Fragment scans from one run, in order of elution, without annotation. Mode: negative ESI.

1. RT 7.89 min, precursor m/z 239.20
239.20[100]

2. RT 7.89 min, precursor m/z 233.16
233.16[100]

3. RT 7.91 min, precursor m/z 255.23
255.23[100]

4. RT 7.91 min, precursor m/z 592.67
126.91[100], 209.09[36]

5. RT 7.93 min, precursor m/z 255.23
255.23[100]

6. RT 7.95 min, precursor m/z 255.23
255.23[100]

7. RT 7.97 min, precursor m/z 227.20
122.97[19], 227.20[100]

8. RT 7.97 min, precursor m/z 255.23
255.23[100]

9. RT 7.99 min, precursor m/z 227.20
188.94[9], 227.20[100]

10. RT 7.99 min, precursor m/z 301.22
255.23[100], 301.21[85]

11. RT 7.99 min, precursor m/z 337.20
190.10[100], 203.18[79], 337.21[90]

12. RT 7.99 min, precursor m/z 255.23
255.23[100]

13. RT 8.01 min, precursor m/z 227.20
227.20[100]

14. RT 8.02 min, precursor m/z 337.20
291.16[100]

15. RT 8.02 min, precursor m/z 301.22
255.23[91], 301.22[100]

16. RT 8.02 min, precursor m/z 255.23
255.23[100]

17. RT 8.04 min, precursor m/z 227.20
227.20[100]

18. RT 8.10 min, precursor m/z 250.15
250.15[100]

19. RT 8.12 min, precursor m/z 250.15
162.96[10], 250.15[100]

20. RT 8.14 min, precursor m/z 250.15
188.94[17], 250.15[100]

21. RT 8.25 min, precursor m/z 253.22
253.22[100]

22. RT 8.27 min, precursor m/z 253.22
131.12[10], 253.22[100]

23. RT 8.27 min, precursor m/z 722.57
126.91[100], 158.84[32], 160.84[42], 238.75[55], 240.75[79]

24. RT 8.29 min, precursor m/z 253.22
176.93[6], 253.22[100]

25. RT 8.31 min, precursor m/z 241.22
223.07[100], 241.22[95]

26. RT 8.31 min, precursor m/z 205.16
119.05[1], 205.06[1], 205.16[100], 205.50[1]

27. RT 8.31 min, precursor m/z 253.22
253.22[100]

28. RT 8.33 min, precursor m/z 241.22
241.22[100]

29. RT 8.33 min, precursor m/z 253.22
235.21[14], 253.22[100]

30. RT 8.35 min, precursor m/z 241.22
241.22[100]

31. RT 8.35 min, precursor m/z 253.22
235.21[7], 253.22[100]

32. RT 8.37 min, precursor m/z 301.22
241.22[100], 242.22[14], 254.22[20], 301.22[92]

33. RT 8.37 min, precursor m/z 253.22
253.22[100]

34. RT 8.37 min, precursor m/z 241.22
241.22[100]

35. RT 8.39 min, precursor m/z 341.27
281.25[100], 282.25[20], 299.26[75], 300.26[22]

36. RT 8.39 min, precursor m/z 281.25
281.25[100]

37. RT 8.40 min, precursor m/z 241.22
241.22[100]

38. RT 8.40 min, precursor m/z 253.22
211.59[5], 253.22[100]

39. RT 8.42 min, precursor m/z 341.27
281.25[100], 282.25[16], 299.26[59], 300.26[12]

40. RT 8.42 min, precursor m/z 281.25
281.25[100]

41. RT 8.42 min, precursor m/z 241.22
241.22[100]

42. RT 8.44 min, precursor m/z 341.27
281.25[100], 282.25[19], 299.26[62], 300.26[10]

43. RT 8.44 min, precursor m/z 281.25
281.25[100]

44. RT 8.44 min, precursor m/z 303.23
219.08[72], 242.22[72], 259.24[84], 303.23[100]

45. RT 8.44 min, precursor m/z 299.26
221.07[42], 239.08[35], 241.22[33], 253.22[100]

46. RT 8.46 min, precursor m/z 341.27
281.25[100], 282.25[19], 299.26[65], 300.26[18]

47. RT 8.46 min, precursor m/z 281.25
281.25[100]

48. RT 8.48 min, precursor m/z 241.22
241.22[100]

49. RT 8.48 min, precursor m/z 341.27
281.25[100], 282.24[6], 282.25[10], 299.26[48], 300.26[9],
341.27[4]

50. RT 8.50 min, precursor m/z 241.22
241.22[100]

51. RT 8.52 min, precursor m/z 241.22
178.02[7], 241.22[100]

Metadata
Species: Asparagopsis taxiformis
MS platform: Bruker timsTOF
Preparation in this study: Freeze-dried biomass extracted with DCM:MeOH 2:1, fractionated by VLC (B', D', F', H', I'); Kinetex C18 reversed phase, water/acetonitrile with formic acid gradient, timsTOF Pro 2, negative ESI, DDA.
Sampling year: 2023
Time: Spring
Material: gametophyte thalli
Run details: site: Bat galim; fractiontype: F'
Study: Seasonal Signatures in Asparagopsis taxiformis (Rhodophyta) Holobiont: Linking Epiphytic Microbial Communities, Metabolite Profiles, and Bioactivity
